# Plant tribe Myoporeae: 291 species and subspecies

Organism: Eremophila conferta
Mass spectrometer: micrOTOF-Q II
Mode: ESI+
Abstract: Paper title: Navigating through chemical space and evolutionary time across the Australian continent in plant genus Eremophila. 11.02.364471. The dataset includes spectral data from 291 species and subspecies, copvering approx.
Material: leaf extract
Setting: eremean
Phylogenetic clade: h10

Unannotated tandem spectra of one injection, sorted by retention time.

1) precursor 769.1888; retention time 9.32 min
97.0277 (10), 97.0510 (6), 167.0328 (20), 168.0365 (4), 177.0537 (76), 178.0723 (4), 245.0823 (5), 285.0754 (100), 286.0778 (15), 291.0883 (26), 309.0942 (16), 461.1087 (95), 462.1123 (25), 769.1866 (30)

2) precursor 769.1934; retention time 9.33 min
97.0258 (9), 145.0310 (7), 167.0312 (18), 177.0542 (89), 285.0754 (100), 286.0759 (29), 291.0885 (35), 292.1144 (7), 309.1037 (12), 461.1116 (97), 462.1073 (19), 462.1952 (6), 483.2957 (6), 769.2047 (18)

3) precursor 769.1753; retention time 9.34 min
97.0264 (15), 145.0333 (5), 167.0348 (20), 177.0561 (55), 178.0591 (8), 191.0706 (6), 285.0757 (100), 286.0798 (22), 291.0857 (15), 309.0955 (8), 461.1053 (71), 461.3334 (5), 462.1057 (15), 463.1006 (4)

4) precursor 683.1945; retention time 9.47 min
207.0619 (32), 208.0652 (5), 315.0858 (100), 316.0910 (17), 317.0936 (5), 369.1096 (5), 477.1635 (4)

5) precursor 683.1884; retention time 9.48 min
207.0665 (17), 208.0704 (6), 315.0852 (100), 316.0918 (21), 316.1538 (4), 341.1349 (4), 386.0366 (3), 552.0662 (3)

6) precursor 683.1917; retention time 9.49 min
207.0645 (22), 208.0699 (4), 315.0840 (100), 316.0951 (13), 317.0811 (3), 369.1210 (5), 683.1903 (8)

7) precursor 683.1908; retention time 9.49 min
207.0652 (17), 208.0680 (2), 315.0836 (100), 316.0895 (27), 477.1471 (4), 683.1954 (7)

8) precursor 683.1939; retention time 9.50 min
175.0717 (2), 192.0747 (2), 207.0605 (15), 301.0659 (2), 315.0850 (100), 316.0943 (13), 316.2387 (3), 350.2094 (2), 369.1113 (5), 477.1353 (2), 510.2863 (3), 683.1957 (4)

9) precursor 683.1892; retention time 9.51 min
191.0739 (3), 207.0643 (25), 208.0696 (6), 315.0849 (100), 316.0894 (28), 323.2493 (3), 351.1017 (3), 467.7849 (3), 683.1918 (6)

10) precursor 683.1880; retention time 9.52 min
207.0662 (31), 208.0804 (8), 309.0959 (4), 315.0865 (100), 316.0941 (15), 317.0927 (6), 350.4266 (4), 587.8057 (4)

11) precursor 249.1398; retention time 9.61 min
71.0488 (6), 79.0531 (17), 83.0491 (42), 84.0510 (6), 85.0663 (22), 91.0529 (7), 95.0122 (100), 95.0429 (12), 95.0776 (8), 103.0592 (6), 119.0885 (16), 121.0973 (8), 129.0670 (11), 147.0789 (38)

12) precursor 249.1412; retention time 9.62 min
57.0727 (6), 81.0697 (7), 83.0485 (23), 85.0650 (12), 95.0125 (100), 96.0203 (8), 107.0842 (6), 119.0944 (16), 121.1044 (11), 129.0705 (9), 131.0802 (7), 147.0821 (28), 149.0906 (5), 151.0765 (5)

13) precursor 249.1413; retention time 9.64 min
79.0514 (6), 80.0577 (5), 81.0677 (12), 83.0482 (31), 85.0639 (10), 91.0557 (6), 93.0693 (6), 95.0132 (100), 105.0683 (4), 119.0845 (19), 121.1014 (10), 129.0702 (11), 147.0805 (45), 187.1100 (5)

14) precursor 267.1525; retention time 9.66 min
81.0666 (9), 83.0459 (8), 85.0665 (22), 91.0519 (5), 95.0132 (27), 119.0844 (13), 121.1015 (6), 125.0593 (8), 129.0700 (11), 147.0793 (100), 148.0834 (12), 165.0896 (8), 175.0814 (5), 193.0888 (7)

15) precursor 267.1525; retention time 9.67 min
79.0531 (9), 81.0303 (4), 81.0704 (8), 83.0495 (9), 85.0662 (11), 95.0137 (43), 97.0639 (7), 119.0855 (14), 125.0587 (12), 129.0734 (5), 147.0798 (100), 148.0838 (8), 175.0801 (5), 193.0880 (8)

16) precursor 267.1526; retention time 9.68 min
81.0694 (15), 83.0504 (9), 85.0644 (16), 91.0547 (4), 93.0677 (4), 95.0128 (32), 119.0845 (20), 125.0609 (7), 129.0696 (8), 147.0785 (100), 148.0822 (10), 165.0926 (4), 175.0703 (4), 193.0813 (10)

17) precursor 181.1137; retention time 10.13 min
68.9955 (8), 69.0658 (7), 77.0373 (11), 79.0543 (27), 91.0534 (11), 93.0683 (14), 97.0668 (7), 105.0714 (5), 107.0856 (17), 108.0906 (9), 119.0831 (10), 121.1029 (6), 125.0580 (100), 126.0584 (11)

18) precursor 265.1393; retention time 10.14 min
69.0286 (8), 83.0492 (100), 84.0538 (11), 85.0670 (11), 95.0157 (10), 119.0829 (10), 135.0797 (18), 135.1205 (8), 201.1282 (11), 217.1150 (5)

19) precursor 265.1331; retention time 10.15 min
83.0489 (100), 85.0645 (10), 117.0688 (8), 118.0738 (5), 119.0871 (7), 135.0809 (18), 141.1065 (4), 147.0937 (11), 163.0748 (15), 167.1094 (6)

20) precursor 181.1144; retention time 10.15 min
68.9966 (12), 77.0376 (9), 79.0541 (10), 83.0464 (9), 91.0539 (30), 93.0738 (13), 97.9779 (8), 105.0747 (7), 107.0836 (35), 121.1004 (8), 125.0594 (100), 126.0627 (19), 135.1134 (13), 163.1087 (7)

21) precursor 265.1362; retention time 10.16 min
83.0488 (100), 84.0585 (4), 85.0627 (5), 91.0562 (5), 95.0161 (6), 107.0839 (4), 117.0683 (7), 119.0833 (7), 131.0844 (6), 135.0803 (29), 147.0809 (4), 161.0847 (4), 163.0755 (16), 193.0723 (4)

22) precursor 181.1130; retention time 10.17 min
67.0524 (8), 77.0377 (25), 79.0532 (15), 81.0669 (10), 91.0544 (15), 93.0692 (42), 95.0863 (11), 105.0692 (14), 107.0867 (35), 121.1001 (17), 125.0607 (100), 126.0605 (9), 135.1178 (17), 181.1164 (10)

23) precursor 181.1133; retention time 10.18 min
67.0522 (13), 77.0386 (26), 79.0543 (22), 81.0677 (16), 91.0532 (26), 93.0699 (76), 95.0864 (28), 107.0854 (48), 120.0897 (13), 121.0990 (31), 125.0610 (100), 126.0708 (13), 135.1152 (30), 163.1080 (11)

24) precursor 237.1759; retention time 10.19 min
97.0674 (21), 109.0988 (10), 111.0809 (62), 135.0772 (14), 135.1182 (10), 147.1162 (10), 159.1157 (13), 163.1093 (17), 189.1259 (34), 190.1308 (11), 204.1513 (71), 205.1533 (13), 219.1736 (100), 220.1776 (8)

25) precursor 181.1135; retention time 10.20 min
77.0375 (19), 79.0533 (43), 81.0693 (18), 91.0546 (34), 93.0719 (70), 95.0873 (25), 105.0703 (34), 107.0853 (100), 119.0864 (20), 121.0634 (23), 121.1008 (64), 125.0590 (88), 135.1165 (51), 163.1120 (34)

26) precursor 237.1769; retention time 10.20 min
95.0854 (9), 97.0644 (17), 107.0858 (11), 109.1019 (17), 111.0794 (72), 121.1003 (14), 135.0854 (11), 135.1149 (18), 147.1146 (29), 163.1110 (28), 189.1297 (50), 204.1503 (80), 219.1736 (100), 220.1784 (22)

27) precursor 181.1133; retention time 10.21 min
77.0404 (18), 79.0533 (42), 81.0682 (19), 91.0548 (30), 93.0720 (76), 95.0857 (32), 107.0875 (100), 108.0884 (17), 121.0671 (31), 121.0994 (44), 125.0587 (58), 135.1172 (62), 145.0985 (24), 163.1100 (27)

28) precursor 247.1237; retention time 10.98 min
83.0493 (100), 84.0483 (12), 93.0712 (8), 95.0130 (65), 96.0130 (7), 97.0686 (6), 105.0690 (5), 107.0536 (13), 107.0822 (9), 117.0720 (7), 121.1051 (7), 133.1160 (6), 147.0841 (11), 159.0856 (6)

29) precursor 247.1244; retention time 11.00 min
83.0485 (100), 83.1032 (3), 93.0705 (4), 95.0124 (37), 96.0110 (3), 119.0857 (4), 123.0430 (5), 145.0662 (9), 147.0775 (12), 173.0599 (4), 201.1162 (3)

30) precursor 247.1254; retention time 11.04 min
83.0490 (100), 84.0532 (11), 91.0548 (7), 94.0747 (6), 95.0128 (61), 117.0675 (10), 119.0843 (16), 121.0589 (5), 129.0816 (5), 135.0804 (5), 145.0688 (6), 147.0780 (14), 159.0777 (7), 163.0757 (13)

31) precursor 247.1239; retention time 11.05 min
79.0560 (9), 83.0483 (100), 84.0493 (6), 91.0579 (7), 93.0677 (10), 95.0130 (44), 107.0869 (6), 109.0611 (7), 117.0713 (10), 121.1087 (9), 135.0845 (9), 145.0626 (8), 147.0805 (14), 163.0764 (13)

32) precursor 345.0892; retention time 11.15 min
97.0596 (6), 119.0917 (6), 148.0753 (6), 256.0786 (5), 284.0633 (28), 302.1333 (5), 312.0595 (65), 313.0601 (17), 314.0698 (8), 329.0507 (9), 330.0732 (100), 330.2061 (6), 331.0741 (26)

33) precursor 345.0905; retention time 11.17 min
147.0994 (8), 284.0840 (23), 312.0617 (68), 313.0667 (11), 330.0731 (100), 331.0791 (30)

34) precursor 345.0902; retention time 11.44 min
95.0876 (19), 269.0419 (19), 284.0678 (27), 287.0563 (36), 295.0470 (38), 311.0533 (38), 312.0641 (100), 313.0652 (19), 315.0497 (18), 316.0533 (14), 329.0708 (95), 330.0745 (74), 331.0730 (22)

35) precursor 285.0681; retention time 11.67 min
145.0994 (22), 153.0211 (27), 154.0127 (23), 159.1173 (27), 167.0308 (21), 242.0607 (47), 243.0566 (31), 270.0559 (100), 270.1096 (31)

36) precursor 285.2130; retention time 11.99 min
81.0689 (32), 119.0812 (24), 145.0997 (53), 146.1055 (26), 147.0811 (30), 159.1166 (63), 197.1503 (24), 242.0560 (96), 270.0539 (100), 271.0644 (42)

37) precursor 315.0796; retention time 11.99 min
107.0781 (3), 137.0547 (4), 168.0074 (6), 179.1006 (3), 296.1187 (4), 300.0603 (100), 301.0668 (17), 315.0821 (39)

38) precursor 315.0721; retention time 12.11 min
168.0055 (3), 300.0627 (100), 301.0659 (17)

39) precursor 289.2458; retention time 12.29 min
67.0540 (24), 81.0686 (100), 93.0700 (26), 95.0862 (61), 105.0706 (35), 107.0857 (46), 109.1003 (50), 119.0855 (47), 121.1015 (39), 135.1172 (26), 147.1194 (24), 159.1192 (27), 161.1333 (38), 175.1504 (24)

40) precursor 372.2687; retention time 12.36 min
95.0862 (17), 109.1039 (19), 125.0932 (14), 151.1107 (21), 203.1415 (18), 257.1911 (15), 273.2255 (18), 275.1992 (21), 291.2322 (18), 301.2165 (56), 302.2204 (14), 319.2276 (100), 320.2305 (36), 337.2450 (15)

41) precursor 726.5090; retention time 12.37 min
141.1022 (5), 301.2160 (10), 302.2173 (4), 319.2256 (45), 320.2525 (6), 335.2122 (6), 337.2375 (100), 338.2411 (22), 353.2535 (4), 354.2646 (16), 355.2701 (15), 372.2820 (33), 373.2810 (8)

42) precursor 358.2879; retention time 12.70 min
81.0694 (32), 95.0853 (42), 109.1013 (53), 119.0839 (22), 121.1015 (23), 135.1158 (22), 151.1085 (26), 163.1152 (21), 179.1439 (23), 187.1487 (26), 261.2230 (22), 287.2344 (51), 305.2476 (100), 306.2506 (31)

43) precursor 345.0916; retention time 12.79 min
135.0455 (5), 253.0544 (5), 281.0387 (15), 284.0623 (5), 287.0538 (24), 312.0649 (30), 313.0620 (9), 315.0480 (13), 329.0645 (29), 330.0738 (55), 331.0715 (7), 332.0804 (4), 343.2285 (4), 345.0959 (100)

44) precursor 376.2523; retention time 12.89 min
125.0724 (6), 209.1285 (44), 210.1215 (8), 218.1363 (8), 275.1725 (12), 292.2027 (42), 293.1890 (60), 294.1949 (7), 302.1841 (100), 303.1851 (23), 303.2170 (8), 358.2520 (16), 358.3145 (7), 359.2520 (6)

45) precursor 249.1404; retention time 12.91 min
81.0695 (4), 83.0485 (26), 84.0563 (5), 85.0650 (6), 91.0540 (4), 93.0681 (4), 95.0131 (100), 96.0154 (7), 119.0882 (8), 121.1029 (4), 129.0672 (6), 147.0808 (22), 148.0846 (4), 149.0987 (4)

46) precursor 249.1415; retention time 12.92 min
79.0540 (4), 81.0701 (4), 83.0490 (33), 91.0536 (4), 93.0698 (5), 95.0129 (100), 96.0171 (5), 105.0694 (3), 119.0848 (11), 121.1001 (7), 129.0709 (5), 147.0800 (25), 148.0831 (2), 151.0769 (3)

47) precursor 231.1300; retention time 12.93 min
81.0659 (5), 95.0127 (100), 96.0171 (18), 121.1021 (14), 121.1289 (7), 145.0992 (7), 146.1098 (4), 159.0791 (5), 183.0721 (4), 184.0879 (4)

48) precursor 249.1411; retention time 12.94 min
79.0536 (4), 81.0690 (5), 83.0485 (35), 91.0554 (3), 93.0701 (3), 95.0129 (100), 96.0160 (6), 105.0691 (2), 119.0853 (7), 121.1011 (6), 129.0692 (5), 147.0805 (24)

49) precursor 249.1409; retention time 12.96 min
79.0546 (4), 81.0697 (5), 83.0488 (35), 91.0551 (3), 93.0700 (4), 95.0129 (100), 96.0164 (5), 97.0646 (2), 119.0854 (8), 121.1011 (7), 129.0699 (4), 147.0806 (24), 148.0843 (2)

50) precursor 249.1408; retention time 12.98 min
79.0545 (3), 81.0701 (4), 83.0490 (34), 91.0550 (3), 93.0702 (3), 95.0129 (100), 96.0167 (6), 119.0852 (7), 121.1010 (7), 129.0694 (5), 147.0802 (25), 148.0843 (2), 151.0751 (2)

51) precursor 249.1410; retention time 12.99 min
79.0541 (3), 81.0696 (4), 83.0488 (35), 91.0542 (3), 93.0701 (3), 95.0128 (100), 96.0164 (4), 119.0847 (7), 121.1005 (8), 129.0694 (5), 147.0803 (25), 148.0833 (2), 151.0741 (2)

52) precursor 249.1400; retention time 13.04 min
79.0536 (5), 81.0700 (3), 83.0488 (36), 84.0524 (2), 91.0539 (3), 93.0703 (3), 95.0130 (100), 96.0162 (5), 119.0853 (7), 121.1018 (6), 129.0685 (5), 147.0804 (25), 148.0846 (2), 151.0746 (3)

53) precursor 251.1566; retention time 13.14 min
79.0546 (7), 81.0707 (5), 83.0490 (40), 84.0517 (6), 85.0664 (7), 91.0542 (5), 95.0127 (100), 96.0159 (13), 105.0710 (4), 119.0842 (7), 121.1001 (8), 129.0686 (8), 147.0808 (27), 148.0823 (8)

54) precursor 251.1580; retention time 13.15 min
79.0531 (4), 81.0673 (6), 83.0500 (35), 85.0641 (7), 91.0527 (4), 93.0705 (3), 95.0131 (100), 96.0163 (7), 119.0841 (8), 121.0999 (7), 125.0578 (4), 129.0697 (5), 147.0800 (26), 148.0827 (4)

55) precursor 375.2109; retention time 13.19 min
83.0486 (100), 95.0490 (90), 95.0893 (39), 135.0811 (58), 173.1286 (28), 201.1296 (82), 209.1287 (31), 269.1899 (52), 275.1648 (32), 292.2090 (38), 293.1951 (31), 297.1864 (37), 302.1906 (76), 315.1980 (62)

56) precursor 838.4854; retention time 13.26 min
113.0946 (8), 297.1720 (16), 309.1721 (15), 315.1922 (11), 333.2069 (16), 334.2254 (6), 375.2173 (76), 376.2190 (14), 393.2305 (100), 394.2309 (23), 411.2410 (64), 412.2457 (18), 428.2657 (48), 429.2675 (11)

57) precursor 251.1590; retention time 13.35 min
79.0540 (8), 81.0679 (17), 83.0479 (46), 84.0502 (7), 85.0633 (18), 93.0709 (18), 95.0127 (100), 96.0123 (11), 119.0842 (13), 121.0988 (10), 129.0680 (9), 147.0789 (26), 151.0708 (6), 221.1408 (6)

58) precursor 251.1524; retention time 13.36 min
67.0526 (5), 79.0528 (7), 83.0489 (40), 84.0499 (6), 85.0633 (21), 95.0142 (100), 96.0172 (13), 121.1012 (10), 125.0616 (6), 129.0627 (6), 130.0693 (6), 147.0785 (14), 148.0800 (5), 176.0485 (6)

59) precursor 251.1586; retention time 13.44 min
81.0696 (10), 83.0486 (31), 84.0523 (5), 85.0629 (13), 86.0645 (8), 93.0738 (6), 95.0119 (100), 96.0150 (20), 107.0825 (5), 109.0611 (6), 119.0474 (5), 121.1026 (14), 147.0781 (22), 148.0832 (5)

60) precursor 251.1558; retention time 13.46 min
57.0688 (10), 79.0566 (9), 81.0702 (9), 83.0489 (37), 85.0658 (18), 91.0525 (9), 94.0773 (6), 95.0132 (100), 96.0163 (13), 105.0687 (7), 111.0566 (6), 119.0850 (12), 121.1015 (18), 147.0808 (43)

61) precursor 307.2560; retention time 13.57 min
81.0688 (35), 95.0852 (48), 105.0691 (47), 107.0868 (24), 109.1002 (27), 119.0847 (82), 120.0850 (16), 133.1012 (25), 145.0988 (51), 147.1231 (22), 159.1178 (100), 160.1214 (19), 161.1313 (40), 173.1343 (22)

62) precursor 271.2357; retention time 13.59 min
91.0557 (4), 105.0686 (8), 119.0844 (10), 131.0862 (20), 144.0900 (6), 145.1018 (60), 146.1050 (5), 157.1024 (8), 159.1156 (100), 160.1181 (9), 173.1336 (10), 187.1465 (4)

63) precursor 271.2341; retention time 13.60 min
79.0555 (4), 105.0688 (14), 117.0696 (8), 119.0857 (9), 131.0848 (19), 133.0995 (4), 144.0854 (6), 145.1010 (60), 146.1038 (6), 159.1152 (100), 160.1212 (13), 173.1284 (16), 201.1658 (14), 215.1969 (6)

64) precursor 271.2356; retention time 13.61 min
105.0729 (12), 117.0802 (12), 119.0867 (11), 131.0858 (28), 144.0930 (8), 145.1002 (74), 146.1017 (7), 157.1127 (5), 158.0988 (5), 159.1170 (100), 160.1182 (20), 160.1521 (7), 173.1317 (14)

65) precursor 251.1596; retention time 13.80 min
79.0512 (6), 81.0699 (6), 83.0488 (28), 85.0648 (26), 91.0548 (9), 93.0678 (8), 95.0136 (100), 105.0688 (6), 117.0670 (5), 129.0660 (9), 132.0978 (5), 145.1284 (6), 147.0808 (14), 151.0742 (6)

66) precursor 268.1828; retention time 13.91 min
81.0700 (3), 85.0652 (23), 86.0679 (3), 95.0133 (100), 95.0546 (4), 96.0153 (11), 147.0793 (2), 149.0965 (2), 151.0759 (4)

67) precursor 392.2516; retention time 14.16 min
99.0864 (6), 119.0861 (9), 159.1144 (7), 201.1638 (6), 285.2225 (10), 295.2449 (5), 303.2270 (15), 304.2255 (5), 376.2574 (100), 377.2626 (32)

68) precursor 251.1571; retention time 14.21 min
81.0711 (7), 83.0484 (16), 85.0627 (16), 91.0549 (7), 93.0638 (4), 94.0745 (4), 95.0125 (100), 96.0124 (5), 97.0626 (6), 111.0587 (4), 121.0954 (4), 147.0777 (13)

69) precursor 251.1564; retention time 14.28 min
69.0702 (6), 79.0542 (8), 83.0491 (17), 85.0637 (26), 95.0131 (100), 96.0193 (12), 105.0736 (5), 107.0446 (7), 119.0869 (6), 121.0983 (8), 147.0795 (21), 148.0861 (6), 151.0714 (9), 167.1061 (8)

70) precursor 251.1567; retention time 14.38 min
57.0692 (5), 83.0480 (33), 85.0633 (22), 95.0130 (100), 95.0862 (6), 96.0127 (7), 121.1060 (7), 133.1075 (6), 147.0775 (16), 147.1173 (10), 151.0902 (6)

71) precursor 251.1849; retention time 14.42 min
81.0678 (7), 83.0499 (17), 85.0646 (33), 95.0129 (100), 96.0166 (8), 105.0692 (7), 107.0852 (7), 119.0833 (9), 121.0987 (7), 125.0787 (6), 133.1241 (9), 135.1243 (6), 147.0806 (18), 152.0820 (6)

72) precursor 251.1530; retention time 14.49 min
57.0679 (9), 79.0495 (7), 81.0686 (11), 83.0488 (21), 84.0499 (9), 85.0630 (28), 95.0126 (100), 96.0228 (12), 117.0920 (5), 121.1028 (6), 147.0782 (20)

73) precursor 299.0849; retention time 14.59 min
105.0671 (35), 119.0869 (23), 284.0648 (100), 285.0656 (25)

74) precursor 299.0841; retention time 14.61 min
79.0538 (10), 95.0837 (13), 119.0909 (33), 131.0872 (16), 145.1025 (17), 167.0347 (12), 170.1319 (11), 256.0721 (77), 257.0751 (13), 284.0660 (100), 285.0805 (22)

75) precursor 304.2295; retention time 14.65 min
81.0693 (51), 93.0703 (59), 95.0851 (49), 105.0684 (16), 107.0854 (67), 109.1020 (33), 119.0832 (14), 121.1013 (100), 122.1048 (12), 123.1142 (15), 135.1153 (35), 149.1322 (78), 163.1479 (21), 229.1955 (27)

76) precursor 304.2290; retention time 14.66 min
79.0543 (22), 81.0704 (45), 91.0547 (22), 93.0707 (74), 95.0850 (51), 105.0699 (20), 107.0863 (72), 109.1013 (26), 121.1011 (100), 135.1165 (24), 147.1177 (20), 149.1322 (86), 163.1496 (24), 229.1958 (28)

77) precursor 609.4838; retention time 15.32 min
81.0682 (12), 95.0877 (18), 109.1047 (14), 121.1048 (14), 135.1157 (11), 149.1337 (29), 163.1483 (11), 285.2201 (20), 291.2346 (19), 303.2339 (16), 305.2461 (100), 306.2470 (30), 307.3005 (12), 609.4781 (40)

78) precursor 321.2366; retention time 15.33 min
81.0693 (94), 95.0867 (100), 97.0999 (41), 105.0712 (45), 107.0852 (71), 109.1028 (55), 121.1011 (86), 123.1155 (52), 135.0818 (59), 135.1160 (41), 147.1169 (84), 149.1322 (51), 161.1326 (60), 163.1134 (38)

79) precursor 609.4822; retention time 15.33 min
81.0694 (14), 95.0855 (19), 109.1008 (24), 121.0996 (28), 135.1176 (15), 149.1320 (44), 163.1488 (28), 285.2201 (15), 289.2129 (12), 291.2309 (21), 303.2304 (29), 305.2472 (100), 306.2531 (26), 609.4911 (47)

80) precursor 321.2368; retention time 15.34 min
81.0701 (88), 95.0864 (100), 105.0704 (53), 107.0864 (74), 109.1020 (64), 119.0843 (51), 121.1010 (91), 123.1164 (53), 135.0812 (44), 147.1167 (69), 149.1313 (65), 159.1170 (55), 161.1337 (61), 163.1463 (46)

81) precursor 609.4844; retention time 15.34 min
81.0700 (12), 95.0860 (15), 109.0997 (11), 121.1008 (14), 135.1153 (8), 149.1311 (36), 163.1468 (21), 223.1721 (9), 285.2205 (11), 291.2325 (23), 303.2333 (24), 305.2492 (100), 306.2529 (22), 609.4897 (48)

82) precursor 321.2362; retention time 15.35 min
81.0690 (90), 93.0706 (48), 95.0856 (100), 107.0852 (59), 109.1019 (51), 119.0849 (43), 121.1017 (58), 123.1173 (41), 135.0785 (43), 135.1159 (46), 147.1163 (39), 149.1322 (69), 159.1173 (42), 161.1330 (47)

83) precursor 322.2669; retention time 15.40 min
81.0703 (78), 93.0701 (34), 95.0855 (76), 97.1006 (33), 107.0860 (56), 109.0998 (54), 121.1007 (100), 123.1178 (35), 135.0799 (41), 147.1164 (41), 149.1329 (75), 159.1149 (42), 161.1322 (43), 163.1126 (33)

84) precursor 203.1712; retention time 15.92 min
79.0548 (19), 81.0688 (29), 91.0548 (46), 93.0688 (26), 95.0860 (27), 105.0701 (100), 107.0872 (23), 109.1004 (17), 117.0687 (19), 119.0853 (69), 133.1021 (45), 145.1032 (14), 147.1157 (56), 161.1306 (24)

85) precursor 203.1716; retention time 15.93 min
67.0558 (21), 79.0532 (19), 81.0700 (23), 91.0547 (44), 93.0705 (23), 95.0860 (23), 105.0705 (100), 107.0847 (24), 109.1012 (24), 119.0851 (59), 121.1003 (16), 133.1017 (35), 145.1005 (15), 147.1178 (49)

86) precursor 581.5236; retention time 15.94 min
81.0694 (33), 95.0848 (32), 109.1009 (41), 121.1017 (22), 149.1325 (63), 159.1188 (28), 163.1470 (61), 189.1629 (22), 271.2433 (24), 277.2513 (21), 289.2553 (31), 291.2669 (100), 292.2697 (22), 581.5262 (73)

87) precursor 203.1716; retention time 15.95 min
67.0546 (17), 69.0693 (12), 79.0540 (16), 81.0702 (23), 91.0541 (48), 93.0711 (20), 95.0851 (28), 105.0699 (100), 107.0848 (19), 109.1006 (15), 119.0855 (65), 133.1015 (38), 147.1174 (61), 161.1323 (14)

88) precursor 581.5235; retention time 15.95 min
81.0697 (35), 95.0859 (40), 109.1021 (33), 121.1013 (28), 123.1180 (25), 149.1310 (66), 159.1175 (46), 163.1481 (58), 189.1640 (26), 271.2426 (40), 277.2516 (25), 289.2569 (40), 291.2678 (79), 581.5275 (100)

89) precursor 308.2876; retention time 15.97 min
67.0536 (13), 69.0696 (41), 79.0557 (19), 81.0698 (60), 83.0852 (14), 93.0695 (24), 95.0870 (30), 107.0882 (18), 109.0994 (17), 121.1008 (100), 122.1044 (14), 135.1137 (23), 149.1315 (70), 163.1478 (64)

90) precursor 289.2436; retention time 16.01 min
67.0545 (11), 69.0696 (24), 79.0536 (14), 81.0699 (65), 93.0701 (45), 95.0857 (47), 105.0698 (9), 107.0857 (51), 109.1014 (26), 121.1007 (100), 123.1161 (15), 135.1172 (21), 149.1325 (48), 163.1482 (32)

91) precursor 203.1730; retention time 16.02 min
67.0532 (16), 79.0543 (17), 81.0699 (19), 91.0549 (57), 93.0710 (24), 95.0857 (27), 105.0703 (100), 107.0854 (14), 109.1008 (27), 119.0855 (52), 121.0991 (12), 133.1014 (37), 147.1183 (46), 161.1317 (16)
